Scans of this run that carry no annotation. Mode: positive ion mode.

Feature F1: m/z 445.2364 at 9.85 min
Peak m/z | int
---: | ---:
100.109 | 46
180.078 | 44
259.035 | 65
315.096 | 71
333.113 | 78
399.243 | 70
443.220 | 73
443.288 | 111
443.335 | 480
445.235 | 999

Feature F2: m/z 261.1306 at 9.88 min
Peak m/z | int
---: | ---:
134.070 | 45
148.008 | 51
149.108 | 53
153.010 | 90
171.073 | 45
175.125 | 49
179.085 | 45
201.143 | 45
202.102 | 49
261.130 | 999

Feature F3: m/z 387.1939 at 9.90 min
Peak m/z | int
---: | ---:
169.036 | 236
179.095 | 301
183.065 | 349
221.127 | 365
276.338 | 325
340.248 | 292
341.185 | 601
385.178 | 536
385.256 | 934
385.288 | 999

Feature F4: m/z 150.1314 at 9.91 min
Peak m/z | int
---: | ---:
80.951 | 885
91.053 | 685
109.077 | 571
110.072 | 999
123.093 | 971
132.080 | 628

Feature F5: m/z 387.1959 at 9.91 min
Peak m/z | int
---: | ---:
197.083 | 32
254.106 | 50
255.105 | 55
262.116 | 39
283.150 | 65
341.195 | 128
385.182 | 218
385.258 | 212
385.299 | 150
387.197 | 999

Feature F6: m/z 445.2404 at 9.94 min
Peak m/z | int
---: | ---:
177.089 | 36
283.154 | 36
287.098 | 60
309.146 | 45
315.117 | 33
389.167 | 57
399.236 | 81
443.223 | 46
443.332 | 360
445.234 | 999

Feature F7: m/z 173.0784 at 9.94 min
Peak m/z | int
---: | ---:
87.092 | 49
130.058 | 240
131.059 | 52
158.072 | 72
173.080 | 999

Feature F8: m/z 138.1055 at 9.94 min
Peak m/z | int
---: | ---:
79.056 | 48
96.080 | 46
109.077 | 46
123.065 | 66
138.102 | 999

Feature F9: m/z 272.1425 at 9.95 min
Peak m/z | int
---: | ---:
123.088 | 129
124.083 | 146
148.071 | 120
148.087 | 206
149.093 | 133
230.045 | 146
230.138 | 999
231.139 | 236
270.278 | 249
270.317 | 163

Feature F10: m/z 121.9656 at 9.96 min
Peak m/z | int
---: | ---:
79.056 | 36
81.042 | 34
96.081 | 36
98.945 | 32
105.072 | 38
121.966 | 999

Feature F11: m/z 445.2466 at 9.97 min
Peak m/z | int
---: | ---:
179.063 | 135
195.970 | 96
315.108 | 113
331.950 | 111
333.102 | 137
389.163 | 239
399.228 | 198
442.362 | 102
443.247 | 98
443.331 | 999

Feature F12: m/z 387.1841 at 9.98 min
Peak m/z | int
---: | ---:
90.976 | 455
169.032 | 234
234.029 | 276
255.132 | 227
319.140 | 282
325.197 | 262
341.189 | 393
385.169 | 469
385.251 | 999
385.297 | 476

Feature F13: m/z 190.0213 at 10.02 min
Peak m/z | int
---: | ---:
81.040 | 202
87.977 | 898
103.982 | 154
104.009 | 999
106.009 | 181
108.053 | 159
136.049 | 149
147.013 | 207
149.073 | 143
173.030 | 154

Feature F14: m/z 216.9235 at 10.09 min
Peak m/z | int
---: | ---:
80.949 | 999
90.978 | 856
108.057 | 428
131.063 | 775
135.093 | 897
149.088 | 755
166.943 | 551
174.101 | 449
190.122 | 469
199.098 | 449

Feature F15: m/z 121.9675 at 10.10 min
Peak m/z | int
---: | ---:
83.063 | 101
94.066 | 27
121.966 | 999

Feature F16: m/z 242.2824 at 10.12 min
Peak m/z | int
---: | ---:
85.101 | 62
90.979 | 108
107.965 | 166
151.982 | 60
175.035 | 70
200.105 | 60
212.097 | 91
226.085 | 55
228.105 | 70
242.280 | 999

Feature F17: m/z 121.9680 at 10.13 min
Peak m/z | int
---: | ---:
103.954 | 27
121.966 | 999

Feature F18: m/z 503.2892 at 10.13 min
Peak m/z | int
---: | ---:
168.073 | 549
197.085 | 380
209.076 | 380
323.001 | 422
323.146 | 422
337.102 | 450
365.141 | 746
457.279 | 450
501.301 | 450
501.341 | 999

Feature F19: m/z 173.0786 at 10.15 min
Peak m/z | int
---: | ---:
130.062 | 91
173.079 | 999

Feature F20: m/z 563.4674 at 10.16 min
Peak m/z | int
---: | ---:
124.048 | 57
226.952 | 81
264.283 | 57
282.251 | 57
282.276 | 59
496.227 | 60
560.386 | 190
560.521 | 200
561.328 | 999
561.525 | 147

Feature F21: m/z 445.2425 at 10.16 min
Peak m/z | int
---: | ---:
100.116 | 205
193.126 | 142
259.027 | 237
311.148 | 170
389.169 | 255
399.234 | 216
443.216 | 212
443.232 | 223
443.294 | 308
443.336 | 999

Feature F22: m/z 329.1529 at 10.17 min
Peak m/z | int
---: | ---:
91.051 | 362
91.975 | 376
105.030 | 391
137.049 | 753
149.064 | 898
192.012 | 391
225.112 | 695
283.153 | 999
327.149 | 536
327.252 | 594

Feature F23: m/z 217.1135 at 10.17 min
Peak m/z | int
---: | ---:
80.945 | 815
82.946 | 569
90.978 | 999
107.060 | 722
132.069 | 400
144.090 | 384
146.080 | 384
175.099 | 261
177.106 | 369
215.126 | 446

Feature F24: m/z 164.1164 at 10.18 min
Peak m/z | int
---: | ---:
84.043 | 165
90.975 | 85
107.060 | 57
110.075 | 114
124.058 | 54
124.087 | 999
136.097 | 63
147.091 | 102
149.071 | 74

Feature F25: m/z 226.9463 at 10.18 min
Peak m/z | int
---: | ---:
90.976 | 999
123.115 | 50
158.964 | 338

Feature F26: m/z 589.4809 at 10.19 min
Peak m/z | int
---: | ---:
107.970 | 98
195.967 | 147
235.163 | 112
251.090 | 101
310.304 | 127
365.146 | 104
587.415 | 118
587.488 | 265
587.549 | 999
589.483 | 501

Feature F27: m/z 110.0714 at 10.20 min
Peak m/z | int
---: | ---:
106.016 | 54
110.071 | 999

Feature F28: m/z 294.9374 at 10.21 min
Peak m/z | int
---: | ---:
90.978 | 999
92.917 | 115
158.964 | 687
195.077 | 108
209.758 | 115
212.101 | 175
226.951 | 659
237.109 | 156
293.126 | 102
293.216 | 99

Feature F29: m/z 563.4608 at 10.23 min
Peak m/z | int
---: | ---:
310.316 | 60
362.919 | 81
504.261 | 51
515.283 | 55
515.320 | 73
560.381 | 231
560.514 | 82
561.325 | 999
561.411 | 88
563.465 | 460

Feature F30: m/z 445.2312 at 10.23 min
Peak m/z | int
---: | ---:
140.043 | 37
179.067 | 109
206.979 | 34
311.122 | 47
389.188 | 67
399.205 | 53
443.221 | 42
443.281 | 70
443.332 | 225
445.237 | 999

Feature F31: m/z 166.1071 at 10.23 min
Peak m/z | int
---: | ---:
124.086 | 999
125.072 | 56
125.089 | 90
148.086 | 82
149.082 | 50

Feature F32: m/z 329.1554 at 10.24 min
Peak m/z | int
---: | ---:
90.977 | 130
149.064 | 104
197.082 | 92
207.127 | 110
255.117 | 90
263.921 | 92
276.196 | 95
283.151 | 147
327.226 | 144
329.155 | 999

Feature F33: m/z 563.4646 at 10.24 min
Peak m/z | int
---: | ---:
226.948 | 42
415.241 | 46
515.319 | 57
560.380 | 155
560.524 | 166
561.324 | 999
561.403 | 71
561.476 | 45
561.519 | 73
563.459 | 578

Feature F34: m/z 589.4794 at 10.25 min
Peak m/z | int
---: | ---:
234.038 | 107
235.165 | 107
285.239 | 155
329.153 | 132
393.188 | 155
409.110 | 104
496.926 | 153
587.484 | 213
587.557 | 530
589.479 | 999

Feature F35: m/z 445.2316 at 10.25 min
Peak m/z | int
---: | ---:
113.064 | 232
239.086 | 220
259.034 | 351
315.091 | 333
333.098 | 220
341.185 | 250
375.263 | 208
389.168 | 493
443.260 | 214
443.330 | 999

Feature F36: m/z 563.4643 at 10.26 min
Peak m/z | int
---: | ---:
337.095 | 35
421.181 | 27
458.139 | 27
560.389 | 78
560.532 | 35
561.254 | 41
561.323 | 582
561.393 | 69
561.531 | 34
563.462 | 999

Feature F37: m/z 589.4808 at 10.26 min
Peak m/z | int
---: | ---:
253.104 | 86
287.150 | 67
295.152 | 67
321.031 | 75
522.247 | 80
545.363 | 96
587.327 | 96
587.449 | 80
587.544 | 466
589.485 | 999

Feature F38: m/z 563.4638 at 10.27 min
Peak m/z | int
---: | ---:
122.036 | 25
282.279 | 53
313.269 | 29
503.299 | 27
515.314 | 45
560.389 | 138
560.523 | 42
561.081 | 38
561.327 | 319
563.464 | 999

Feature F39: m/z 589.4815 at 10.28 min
Peak m/z | int
---: | ---:
190.162 | 90
197.083 | 105
253.107 | 132
285.240 | 102
310.305 | 84
529.363 | 108
587.265 | 162
587.469 | 105
587.539 | 463
589.480 | 999

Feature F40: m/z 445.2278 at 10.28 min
Peak m/z | int
---: | ---:
179.058 | 145
193.087 | 93
195.185 | 93
251.171 | 134
341.197 | 99
351.218 | 122
389.166 | 314
400.242 | 93
443.226 | 226
443.332 | 999

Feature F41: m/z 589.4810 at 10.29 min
Peak m/z | int
---: | ---:
101.070 | 22
217.133 | 22
309.125 | 19
586.269 | 21
586.371 | 27
587.281 | 20
587.385 | 28
587.547 | 94
587.590 | 30
589.482 | 999

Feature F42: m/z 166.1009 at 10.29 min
Peak m/z | int
---: | ---:
124.086 | 811
125.073 | 63
147.084 | 39
148.084 | 127
166.097 | 999

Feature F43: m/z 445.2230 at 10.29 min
Peak m/z | int
---: | ---:
163.118 | 108
179.064 | 147
277.042 | 110
315.095 | 96
343.162 | 150
389.167 | 187
399.222 | 139
442.292 | 113
443.231 | 198
443.335 | 999

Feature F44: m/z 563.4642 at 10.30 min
Peak m/z | int
---: | ---:
309.324 | 57
339.285 | 62
515.325 | 74
516.331 | 96
560.381 | 128
560.515 | 239
561.254 | 102
561.330 | 874
561.452 | 58
563.462 | 999

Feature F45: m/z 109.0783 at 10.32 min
Peak m/z | int
---: | ---:
93.054 | 54
109.076 | 999

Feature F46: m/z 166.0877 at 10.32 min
Peak m/z | int
---: | ---:
83.059 | 51
84.045 | 72
124.086 | 999
125.070 | 164

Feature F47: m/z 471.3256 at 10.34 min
Peak m/z | int
---: | ---:
102.078 | 110
123.031 | 86
197.080 | 54
201.089 | 73
355.216 | 83
453.843 | 116
468.357 | 54
469.217 | 121
469.298 | 97
471.327 | 999

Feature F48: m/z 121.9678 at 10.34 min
Peak m/z | int
---: | ---:
80.942 | 69
101.093 | 56
103.960 | 59
121.965 | 999

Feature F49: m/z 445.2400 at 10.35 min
Peak m/z | int
---: | ---:
179.068 | 64
299.157 | 47
369.187 | 47
389.137 | 47
389.168 | 117
399.236 | 77
400.225 | 70
443.236 | 76
443.332 | 255
445.240 | 999

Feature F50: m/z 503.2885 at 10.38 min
Peak m/z | int
---: | ---:
125.089 | 57
183.061 | 82
399.239 | 38
434.661 | 63
442.839 | 45
457.279 | 87
501.244 | 66
501.341 | 105
501.382 | 54
503.282 | 999

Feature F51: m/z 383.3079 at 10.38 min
Peak m/z | int
---: | ---:
123.044 | 408
165.819 | 450
179.099 | 450
191.069 | 422
203.133 | 535
296.144 | 422
297.080 | 479
323.144 | 436
381.120 | 886
381.185 | 999

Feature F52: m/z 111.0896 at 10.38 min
Peak m/z | int
---: | ---:
97.010 | 56
111.092 | 999

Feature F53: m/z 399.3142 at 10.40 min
Peak m/z | int
---: | ---:
85.027 | 36
133.977 | 36
180.120 | 61
211.093 | 33
253.108 | 44
327.207 | 35
338.210 | 35
397.177 | 96
397.311 | 115
399.310 | 999

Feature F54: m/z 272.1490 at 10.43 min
Peak m/z | int
---: | ---:
149.065 | 100
157.063 | 93
189.112 | 93
192.078 | 100
230.140 | 778
231.117 | 100
233.077 | 100
270.274 | 202
270.308 | 162
272.151 | 999

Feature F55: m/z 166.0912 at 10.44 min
Peak m/z | int
---: | ---:
83.060 | 65
107.062 | 90
123.081 | 62
124.087 | 999
125.072 | 177
125.091 | 100
148.084 | 108

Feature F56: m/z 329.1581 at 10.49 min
Peak m/z | int
---: | ---:
90.974 | 72
105.004 | 76
149.060 | 122
181.088 | 124
186.183 | 70
197.079 | 91
207.125 | 67
207.137 | 67
327.153 | 103
329.156 | 999

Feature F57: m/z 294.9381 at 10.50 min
Peak m/z | int
---: | ---:
90.977 | 999
123.077 | 65
158.963 | 565
159.013 | 65
179.069 | 89
226.949 | 377
231.110 | 68
293.137 | 94
293.185 | 105
293.222 | 126

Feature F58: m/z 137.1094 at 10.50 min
Peak m/z | int
---: | ---:
96.071 | 39
110.047 | 47
110.070 | 56
119.060 | 88
121.082 | 43
137.107 | 999

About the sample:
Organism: Homo sapiens
Acquired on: impact
Sample: time: day 12; clinical group: healthy; extract: ethanol-water (9:1); method: C18 reverse phase, ESI positive, Maxis Impact HD; material: feces
Data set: Malawi Legume Study
MassIVE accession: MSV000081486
